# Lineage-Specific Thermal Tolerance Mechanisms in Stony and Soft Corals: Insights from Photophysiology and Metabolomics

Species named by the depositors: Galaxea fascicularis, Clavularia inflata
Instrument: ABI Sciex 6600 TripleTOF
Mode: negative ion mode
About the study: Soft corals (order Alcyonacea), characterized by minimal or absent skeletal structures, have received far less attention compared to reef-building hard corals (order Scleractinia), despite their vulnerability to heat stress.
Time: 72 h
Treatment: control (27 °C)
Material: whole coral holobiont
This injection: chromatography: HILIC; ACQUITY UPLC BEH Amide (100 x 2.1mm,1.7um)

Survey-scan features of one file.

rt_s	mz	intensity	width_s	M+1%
42	331.264	3.5e7	7	22
42	254.067	1.7e7	6	15
43	120.009	9.3e7	8	-
43	150.056	2.5e7	5	11
44	193.062	1.4e7	4	-
44	209.057	2.7e9	3	10
44	303.233	8.5e8	5	22
44	228.051	9.5e7	4	10
44	182.046	4.7e7	5	6
44	561.123	4.7e7	3	25
44	789.555	2.7e7	3	54
44	210.054	2.1e7	3	-
45	327.233	8.0e7	5	25
45	281.249	5.9e7	4	21
46	301.217	2.2e8	3	22
46	279.233	1.3e8	3	20
46	283.264	1.2e8	4	19
46	400.125	9.0e7	3	22
46	214.072	7.7e7	4	10
46	126.970	2.5e7	13	7
46	92.025	1.9e7	8	-
47	275.202	2.4e8	3	21
47	277.217	1.9e8	3	18
47	293.114	4.0e7	3	15
47	83.025	1.9e7	11	-
47	386.109	1.6e7	3	17
48	255.233	6.5e8	3	18
48	253.217	1.3e8	3	19
48	85.004	1.0e8	13	-
48	97.029	3.2e7	6	6
48	392.146	2.6e7	4	20
48	116.929	2.5e7	3	-
48	143.035	2.2e7	7	-
48	251.202	2.0e7	3	14
48	241.217	1.9e7	3	-
48	92.025	1.8e7	3	-
48	464.168	1.4e7	3	26
49	195.041	1.1e8	7	8
49	165.067	3.0e7	6	11
49	249.186	1.7e7	3	-
49	112.004	1.4e7	4	-
50	431.293	3.6e8	5	27
50	227.202	1.4e8	3	15
50	225.186	5.3e7	3	15
50	78.919	2.0e7	3	-
50	313.104	1.4e7	5	-
50	417.278	3.0e8	4	24
50	317.212	5.6e7	4	23
50	373.275	1.6e7	4	29
50	375.291	1.4e7	3	-
51	403.262	2.9e9	4	23
51	80.917	1.9e8	2	-
51	224.024	4.5e7	10	6
51	267.269	3.9e7	4	19
51	124.004	3.7e7	4	-
51	617.321	3.7e7	4	36
52	389.246	1.8e8	4	21
52	273.186	6.2e7	3	19
52	601.326	2.3e7	5	32
52	441.322	2.1e7	3	30
52	229.196	1.7e7	3	19
52	199.170	1.6e7	3	-
52	333.207	1.4e7	3	-
52	106.981	1.3e8	3	2
52	339.120	1.7e7	4	15
52	375.231	1.5e7	5	21
53	276.983	4.4e7	4	8
54	126.970	2.1e7	5	-
54	413.291	1.3e7	5	21
55	80.917	2.6e9	6	-
55	78.919	2.4e9	5	-
55	267.983	2.2e7	9	11
55	160.843	1.5e7	5	-
55	240.751	1.3e7	7	-
57	180.842	5.5e7	9	-
57	238.754	1.3e7	8	-
57	292.978	3.2e8	5	11
57	178.844	5.5e7	9	-
57	182.825	1.4e7	7	-
58	78.919	2.2e9	4	-
58	319.228	3.8e7	5	23
59	80.917	2.2e9	3	-
59	264.983	1.4e7	4	-
59	266.981	1.3e7	5	-
60	90.010	2.0e7	16	-
61	393.301	3.3e7	4	31
61	417.241	2.0e7	7	30
61	544.386	1.5e7	7	34
62	85.004	9.2e7	4	-
63	122.025	2.3e7	11	9
63	275.077	1.8e7	6	11
63	126.970	2.2e7	7	-
64	335.223	9.3e7	7	23
64	177.034	5.6e7	10	5
64	210.008	2.9e7	9	-
64	865.514	2.0e7	7	50
65	116.929	3.6e7	7	-
65	137.941	1.6e7	11	-
65	349.202	1.4e7	5	23
65	433.309	7.9e7	7	31
65	564.331	2.3e7	8	36
66	365.270	5.1e7	5	26
66	149.995	4.8e7	92	7
66	135.945	4.1e7	17	-
66	122.976	2.9e7	44	-
66	195.041	1.9e7	7	-
66	182.997	1.6e7	9	-
67	419.293	1.7e8	8	24
67	90.010	1.4e7	7	-
67	405.277	5.7e9	7	22
68	619.337	1.0e8	6	35
68	159.030	6.0e7	8	-
68	594.342	3.6e7	8	-
68	505.203	2.4e7	9	34
68	592.327	1.6e7	5	35
69	391.262	1.0e9	8	22
69	116.928	3.6e7	3	-
69	605.321	1.9e7	7	35
70	377.246	4.5e8	8	22
70	126.970	2.5e7	40	-
70	137.941	1.4e7	7	-
71	553.269	1.1e8	10	29
71	765.483	4.8e7	14	-
71	138.056	1.6e7	14	-
71	85.004	1.1e8	18	-
71	169.051	5.3e7	11	9
71	763.467	4.2e7	14	44
72	214.072	3.4e7	14	11
72	92.025	2.5e7	12	-
72	793.514	1.6e7	13	52
73	574.433	1.4e7	8	38
74	90.010	2.7e7	8	3
75	117.019	3.1e7	5	-
77	331.078	4.1e7	7	13
77	276.047	1.6e7	7	9
77	87.009	1.5e7	22	-
78	766.487	2.1e7	14	-
79	89.024	6.6e7	17	-
79	117.019	3.8e7	16	-
81	664.428	2.5e7	11	36
82	306.083	2.3e7	18	-
84	333.207	1.3e7	7	21
87	159.030	1.2e8	13	7
87	351.218	3.5e7	9	22
87	347.073	2.4e7	8	13
87	292.042	1.8e7	11	-
87	229.047	1.4e7	8	10
87	531.357	1.4e7	13	27
92	503.326	1.3e8	9	29
92	476.315	3.9e7	11	26
92	124.004	1.4e7	14	-
92	111.020	6.2e7	5	5
93	163.018	6.5e7	15	5
93	136.007	5.8e7	15	-
93	116.929	4.0e7	63	-
95	85.004	9.7e7	15	-
97	399.141	2.8e7	13	17
97	253.093	1.7e7	7	10
98	275.202	2.5e7	7	21
98	572.417	1.7e7	7	37
98	460.283	1.5e7	13	29
100	85.004	9.9e7	4	-
101	92.025	2.5e7	19	-
102	545.389	1.4e7	9	-
102	103.004	2.4e7	4	-
104	75.009	5.1e7	4	-
104	544.386	3.8e7	10	-
104	648.397	3.5e7	6	36
105	898.618	1.3e7	14	-
106	103.004	3.3e7	8	-
106	92.025	2.5e7	4	-
108	85.004	9.1e7	7	-
112	92.025	2.6e7	6	-
113	103.004	9.7e7	3	-
115	340.898	2.1e7	16	12
115	337.899	1.4e7	14	11
116	95.952	2.3e7	3	-
116	71.014	2.3e7	3	7
116	886.626	2.3e7	7	52
116	292.067	5.2e8	6	11
116	103.004	2.2e8	5	3
116	224.033	1.5e8	10	7
116	75.009	6.2e7	15	2
116	782.615	4.6e7	6	52
116	292.913	1.6e7	16	11
117	196.065	1.1e8	7	6
117	161.046	6.4e7	9	7
117	231.062	4.1e7	7	10
117	300.076	3.8e7	6	10
117	143.035	3.3e7	11	-
117	221.067	3.2e7	6	9
117	251.052	2.9e7	9	8
117	248.078	2.5e7	7	11
117	204.051	2.5e7	7	9
117	188.056	1.6e7	9	9
117	101.024	9.1e7	9	5
117	113.024	4.8e7	10	6
117	305.176	4.5e7	3	23
117	287.165	2.1e7	3	23
117	678.444	1.9e7	8	35
117	73.029	1.7e7	8	-
117	97.029	1.6e7	11	-
118	574.433	7.8e7	6	36
118	768.600	1.4e7	6	48
119	351.218	2.0e7	5	23
119	96.960	1.9e7	9	-
119	182.049	2.8e8	9	5
119	71.014	2.8e7	7	-
119	256.086	2.0e7	8	10
120	560.417	4.8e7	5	34
120	305.088	2.4e7	10	13
120	239.071	1.9e7	9	12
120	650.412	1.6e7	7	36
121	726.553	4.7e7	4	45
121	546.401	2.7e8	5	35
121	505.341	3.6e7	7	27
122	212.002	1.3e8	15	9
123	215.002	2.0e8	16	9
123	712.537	2.8e7	4	45
123	103.015	1.5e7	86	-
123	242.013	5.0e7	15	10
123	532.386	2.9e7	5	32
124	92.025	2.7e7	12	-
125	94.981	3.6e7	14	-
125	245.013	7.4e7	16	10
125	274.003	1.7e7	19	12
125	193.029	1.6e7	17	-
125	518.370	1.4e7	5	33
126	85.004	1.2e8	23	3
127	184.025	4.9e7	5	7
127	92.025	3.0e7	3	-
127	166.018	1.8e7	18	6
127	230.013	2.1e7	19	11
129	83.025	2.3e7	71	-
129	408.040	1.3e7	20	21
130	92.025	3.1e7	3	-
132	680.514	2.1e7	5	46
133	85.004	1.2e8	19	-
133	92.025	3.2e7	4	-
137	92.025	3.1e7	23	-
140	183.103	1.5e7	13	11
142	854.628	6.1e7	5	56
142	780.591	5.0e7	5	48
142	837.613	4.7e7	5	50
142	696.509	2.8e7	3	39
142	83.025	2.2e7	10	-
143	750.545	7.2e7	5	49
143	405.278	2.8e7	3	21
143	840.613	1.8e7	5	-
143	480.381	7.4e7	4	31
143	453.370	3.8e7	3	29
144	248.080	1.6e7	5	30
144	858.610	1.6e7	4	62
145	466.365	2.0e7	4	35
147	452.350	6.7e7	3	29
147	425.339	4.3e7	3	26
148	438.334	1.6e7	3	21
152	83.025	2.2e7	15	-
152	667.205	1.6e7	8	54
154	201.026	2.1e7	13	14
155	481.258	2.9e7	3	24
155	217.003	2.3e7	11	7
156	168.034	6.3e7	5	4
156	254.071	1.5e7	5	10
156	180.034	8.2e7	5	5
157	957.557	1.6e7	16	54
158	462.299	1.6e7	11	28
159	991.519	2.1e8	4	57
160	993.532	3.0e8	4	57
160	555.285	6.7e8	3	29
160	613.244	1.3e7	3	30
161	965.503	1.6e8	4	55
161	431.167	2.4e7	4	20
161	385.125	2.3e7	9	15
162	967.517	2.9e8	3	56
162	224.033	5.4e7	21	8
162	130.889	3.5e7	3	-
162	92.928	2.6e7	3	-
162	643.161	7.3e7	4	52
162	945.532	1.6e7	5	50
163	92.025	2.3e7	10	-
163	947.548	1.7e7	3	52
163	943.518	1.5e7	4	50
164	92.928	3.1e7	15	-
165	527.254	2.3e7	3	27
165	94.925	2.3e7	16	-
165	144.870	1.6e7	11	-
165	146.867	1.6e7	19	-
165	134.047	1.6e7	5	6
166	196.029	9.8e7	5	5
168	279.039	2.4e7	9	9
169	555.285	1.4e8	3	29
170	130.889	7.4e7	9	-
173	159.030	3.0e7	23	7
174	135.031	1.7e8	4	5
174	240.028	8.1e7	5	9
174	128.892	7.6e7	26	13
174	132.886	3.2e7	26	10
174	87.009	3.2e7	5	4
174	92.025	2.5e7	13	-
178	130.889	7.2e7	12	-
178	353.233	2.6e7	3	23
180	327.233	3.7e7	3	23
181	596.336	1.4e8	3	36
181	546.344	1.1e8	4	33
182	85.004	6.3e7	4	-
183	492.346	2.3e7	3	25
184	167.046	1.9e7	3	7
185	478.330	1.8e7	3	27
186	175.025	4.5e8	3	7
186	131.035	2.7e7	3	-
186	464.315	2.5e8	3	26
186	204.051	1.5e7	3	-
187	85.004	9.5e7	5	-
187	180.016	1.5e7	3	-
188	134.895	2.3e7	5	-
188	450.299	1.7e7	3	23
188	92.025	2.9e7	8	-
189	85.004	1.0e8	3	-
189	83.025	2.8e7	7	4
190	252.951	2.2e7	4	14
191	195.005	4.0e7	3	8
192	99.020	1.3e7	23	-
193	85.004	9.7e7	12	-
193	494.362	6.3e7	3	29
193	568.399	3.2e7	3	34
193	641.503	2.2e7	4	43
193	92.025	2.8e7	5	-
193	83.025	2.7e7	7	-
194	71.014	1.4e7	3	6
195	448.320	1.4e7	3	27
198	466.330	3.8e7	3	27
199	83.025	2.4e7	7	-
200	92.025	2.7e7	7	-
202	180.030	3.1e7	3	9
202	226.072	2.4e7	3	11
205	85.004	8.7e7	8	-
207	92.025	2.6e7	6	-
212	85.004	8.4e7	6	-
212	92.025	2.5e7	7	-
213	155.002	5.8e7	4	4
214	122.025	1.7e7	3	6
215	85.004	8.6e7	14	-
219	441.370	7.2e7	3	29
220	92.025	2.5e7	12	-
220	83.025	2.1e7	9	-
221	427.354	1.7e7	3	27
223	413.339	5.8e7	3	26
227	85.004	7.8e7	10	-
232	182.049	3.3e7	5	5
232	92.025	2.3e7	3	-
235	92.025	2.5e7	3	-
235	83.025	2.1e7	12	-
236	180.030	2.4e7	29	9
237	226.072	1.9e7	29	12
238	92.025	2.4e7	3	-
240	182.049	4.5e7	5	6
248	85.004	7.6e7	8	-
249	83.025	1.9e7	17	-
252	85.004	7.8e7	3	-
254	92.025	2.3e7	13	-
260	85.004	6.5e7	3	-
264	333.050	1.4e7	4	10
265	85.004	7.2e7	3	-
268	85.004	7.4e7	5	-
270	83.025	2.0e7	7	-
273	85.004	7.5e7	8	-
274	182.032	1.5e7	5	5
278	201.026	1.1e8	28	-
278	217.003	8.8e7	29	7
278	197.808	6.4e7	3	2
278	195.811	5.0e7	3	2
278	184.010	2.5e7	28	-
278	226.072	1.8e7	5	12
278	203.023	1.6e7	28	6
280	259.013	1.4e7	4	8
282	85.004	7.0e7	9	-
288	85.004	6.2e7	3	-
289	154.018	3.5e7	3	3
290	128.035	7.7e7	3	5
290	92.025	2.2e7	4	-
290	124.007	2.9e7	3	2
291	124.007	2.8e7	3	2
293	218.103	3.0e8	4	10
293	176.093	2.6e7	4	9
293	201.088	1.6e7	4	8
296	85.004	5.8e7	13	-
301	144.067	4.5e7	4	6
302	92.025	2.0e7	17	-
306	197.808	1.6e7	5	-
308	85.004	5.4e7	3	-
310	172.109	2.8e7	3	8
310	177.041	2.8e7	7	6
313	85.004	5.1e7	5	-
318	85.004	5.3e7	2	-
319	85.004	5.4e7	7	-
321	144.067	1.6e8	5	6
321	253.093	3.1e7	4	11
322	83.025	1.6e7	40	-
323	246.062	1.4e7	3	9
